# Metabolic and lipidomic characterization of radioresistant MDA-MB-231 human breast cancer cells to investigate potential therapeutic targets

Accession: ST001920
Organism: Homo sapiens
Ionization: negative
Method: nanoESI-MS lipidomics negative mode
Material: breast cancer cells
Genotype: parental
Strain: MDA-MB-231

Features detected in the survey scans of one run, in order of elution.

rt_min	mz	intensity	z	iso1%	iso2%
0.01	844.3	2.8e3	-	-	-
0.01	577.6	2.7e3	-	-	-
0.02	808.7	4.8e3	-	-	-
0.02	510.8	4.5e3	-	-	-
0.02	591.5	3.2e3	-	-	-
0.02	559.5	5.5e3	-	-	-
0.03	632.0	2.8e3	-	-	-
0.03	610.4	6.6e3	-	-	-
0.03	577.7	3.8e3	-	-	-
0.03	888.4	3.1e3	-	-	-
0.03	820.5	2.9e3	1	73	-
0.03	1086.0	2.4e3	-	-	-
0.03	790.3	5.6e3	-	-	-
0.03	757.9	5.3e3	-	-	-
0.03	757.7	3.7e3	-	-	-
0.04	592.9	3.1e3	-	-	-
0.04	832.5	2.9e3	-	-	-
0.04	792.5	2.7e3	-	-	-
0.04	833.1	2.5e3	-	-	-
0.04	789.1	4.8e3	-	-	-
0.04	748.7	4.5e3	-	-	-
0.04	567.0	4.4e3	-	-	-
0.04	556.7	4.1e3	-	-	-
0.04	540.1	3.6e3	-	-	-
0.04	793.5	3.0e3	-	-	-
0.04	778.5	2.6e3	-	-	-
0.04	610.8	6.5e3	-	-	-
0.04	719.6	3.3e3	1	70	-
0.04	549.8	3.1e3	-	-	-
0.04	1066.7	2.8e3	-	-	-
0.04	569.5	2.5e3	-	-	-
0.04	592.1	5.3e3	-	-	-
0.04	616.3	4.6e3	-	-	-
0.04	805.3	3.2e3	-	-	-
0.04	762.6	3.1e3	-	-	-
0.04	609.7	4.9e3	-	-	-
0.04	861.6	4.7e3	-	-	-
0.04	746.6	3.6e3	-	-	-
0.04	810.7	3.4e3	-	-	-
0.04	575.8	3.3e3	-	-	-
0.05	888.6	4.9e3	1	78	-
0.05	863.2	3.2e3	-	-	-
0.05	549.0	2.7e3	-	-	-
0.05	693.5	2.7e3	-	-	-
0.05	758.5	4.5e3	-	-	-
0.05	606.1	3.5e3	-	-	-
0.05	1043.8	2.5e3	-	-	-
0.05	1012.6	3.1e3	-	-	-
0.05	808.2	6.0e3	1	67	-
0.05	615.1	3.8e3	-	-	-
0.05	836.7	3.6e3	-	-	-
0.05	750.6	2.9e3	-	-	-
0.06	608.0	6.1e3	-	-	-
0.06	863.8	5.8e3	-	-	-
0.06	749.5	2.7e3	-	-	-
0.06	1016.8	2.7e3	-	-	-
0.06	559.3	6.7e3	-	-	-
0.06	790.4	5.5e3	-	-	-
0.06	718.6	5.4e3	1	53	-
0.06	812.6	2.4e3	-	-	-
0.06	609.8	4.9e3	-	-	-
0.06	633.9	2.9e3	-	-	-
0.06	1014.6	2.7e3	-	-	-
0.06	766.5	2.5e3	-	-	-
0.06	819.5	4.3e3	-	-	-
0.06	1065.2	3.5e3	-	-	-
0.06	759.3	4.6e3	-	-	-
0.06	864.6	4.0e3	-	-	-
0.06	845.4	2.6e3	-	-	-
0.07	758.5	3.8e3	-	-	-
0.07	1012.3	3.0e3	-	-	-
0.07	842.5	2.6e3	-	-	-
0.07	785.1	5.5e3	-	-	-
0.07	616.8	3.6e3	-	-	-
0.07	620.2	2.4e3	-	-	-
0.07	1086.4	2.4e3	-	-	-
0.07	789.0	6.7e3	-	-	-
0.07	612.6	4.7e3	-	-	-
0.07	567.8	3.9e3	-	-	-
0.07	632.0	3.8e3	-	-	-
0.07	819.5	3.3e3	-	-	-
0.07	857.6	2.6e3	-	-	-
0.07	507.2	2.5e3	-	-	-
0.07	862.5	3.1e3	-	-	-
0.07	812.3	2.9e3	-	-	-
0.07	598.3	2.4e3	-	-	-
0.07	616.0	5.3e3	-	-	-
0.07	776.6	4.0e3	1	45	-
0.08	818.4	4.8e3	-	-	-
0.08	1036.9	2.7e3	-	-	-
0.08	569.5	2.5e3	-	-	-
0.08	549.7	2.5e3	-	-	-
0.08	1062.8	2.4e3	-	-	-
0.08	584.0	6.7e3	-	-	-
0.08	1068.4	2.6e3	-	-	-
0.08	606.0	2.4e3	-	-	-
0.08	1014.6	2.4e3	-	-	-
0.08	582.5	6.3e3	-	-	-
0.08	886.6	6.1e3	-	-	-
0.08	596.2	4.7e3	-	-	-
0.08	888.8	3.3e3	-	-	-
0.08	533.0	2.8e3	-	-	-
0.08	748.5	4.8e3	-	-	-
0.08	552.4	3.6e3	1	49	-
0.08	551.2	3.5e3	-	-	-
0.08	636.1	3.3e3	-	-	-
0.08	776.8	3.3e3	-	-	-
0.08	774.5	3.0e3	-	-	-
0.08	820.5	2.6e3	-	-	-
0.09	582.3	5.1e3	-	-	-
0.09	1062.9	3.1e3	-	-	-
0.09	588.0	6.5e3	-	-	-
0.09	761.5	5.5e3	-	-	-
0.09	818.4	5.4e3	-	-	-
0.09	582.0	4.6e3	-	-	-
0.09	630.7	3.4e3	-	-	-
0.09	722.6	3.3e3	-	-	-
0.09	883.6	3.2e3	-	-	-
0.09	777.5	2.9e3	-	-	-
0.09	862.8	2.7e3	-	-	-
0.09	791.4	2.5e3	-	-	-
0.09	807.1	5.3e3	-	-	-
0.09	560.0	5.1e3	-	-	-
0.09	588.8	4.5e3	-	-	-
0.09	784.9	4.0e3	-	-	-
0.09	618.2	3.7e3	-	-	-
0.09	550.4	3.6e3	-	-	-
0.09	557.9	3.4e3	-	-	-
0.09	1040.5	3.4e3	1	67	-
0.09	568.9	2.9e3	-	-	-
0.09	511.2	5.1e3	-	-	-
0.09	888.1	3.4e3	-	-	-
0.09	883.6	3.2e3	1	73	-
0.09	549.8	3.2e3	-	-	-
0.09	889.8	2.8e3	-	-	-
0.09	619.1	2.4e3	-	-	-
0.09	835.5	6.0e3	-	-	-
0.09	592.2	4.5e3	-	-	-
0.09	818.0	2.9e3	-	-	-
0.09	732.5	2.9e3	-	-	-
0.10	719.6	3.4e3	-	-	-
0.10	1039.7	2.8e3	-	-	-
0.10	808.0	6.3e3	-	-	-
0.10	593.3	3.3e3	-	-	-
0.10	748.6	5.7e3	-	-	-
0.10	606.6	5.3e3	-	-	-
0.10	508.6	3.8e3	-	-	-
0.10	593.2	3.4e3	-	-	-
0.10	533.4	3.3e3	-	-	-
0.10	750.6	2.9e3	-	-	-
0.10	844.5	2.8e3	-	-	-
0.10	642.3	2.4e3	-	-	-
0.10	613.7	3.3e3	-	-	-
0.10	813.5	2.9e3	-	-	-
0.10	640.1	2.7e3	-	-	-
0.10	634.1	2.7e3	-	-	-
0.10	583.6	6.5e3	-	-	-
0.10	886.6	6.4e3	-	-	-
0.10	758.2	5.4e3	1	75	-
0.10	617.1	4.0e3	-	-	-
0.10	578.5	3.7e3	-	-	-
0.10	775.5	3.6e3	-	-	-
0.10	639.7	3.2e3	-	-	-
0.10	649.2	2.6e3	-	-	-
0.11	539.1	6.7e3	-	-	-
0.11	836.6	4.9e3	-	-	-
0.11	913.7	2.6e3	-	-	-
0.11	534.4	5.1e3	-	-	-
0.11	818.5	4.8e3	-	-	-
0.11	835.8	3.8e3	1	73	-
0.11	632.9	3.5e3	-	-	-
0.11	618.2	3.3e3	-	-	-
0.11	840.6	2.6e3	-	-	-
0.11	789.4	5.9e3	-	-	-
0.11	580.2	4.0e3	-	-	-
0.11	749.6	3.1e3	-	-	-
0.11	1087.2	2.8e3	1	55	-
0.11	620.2	2.7e3	-	-	-
0.11	556.6	3.9e3	-	-	-
0.11	606.1	2.8e3	-	-	-
0.11	837.7	2.8e3	-	-	-
0.11	533.7	2.4e3	-	-	-
0.12	718.7	5.8e3	-	-	-
0.12	785.1	5.7e3	-	-	-
0.12	863.8	5.7e3	-	-	-
0.12	567.1	4.7e3	-	-	-
0.12	557.9	2.9e3	-	-	-
0.12	766.6	2.7e3	-	-	-
0.12	812.4	2.6e3	-	-	-
0.12	551.0	3.6e3	-	-	-
0.12	816.4	3.1e3	-	-	-
0.12	716.5	2.6e3	-	-	-
0.12	634.8	2.5e3	-	-	-
0.12	568.2	5.6e3	-	-	-
0.12	888.6	4.8e3	-	-	-
0.12	595.5	4.6e3	-	-	-
0.12	611.9	4.4e3	-	-	-
0.12	590.3	4.0e3	-	-	-
0.12	1066.4	3.4e3	-	-	-
0.12	804.5	3.0e3	-	-	-
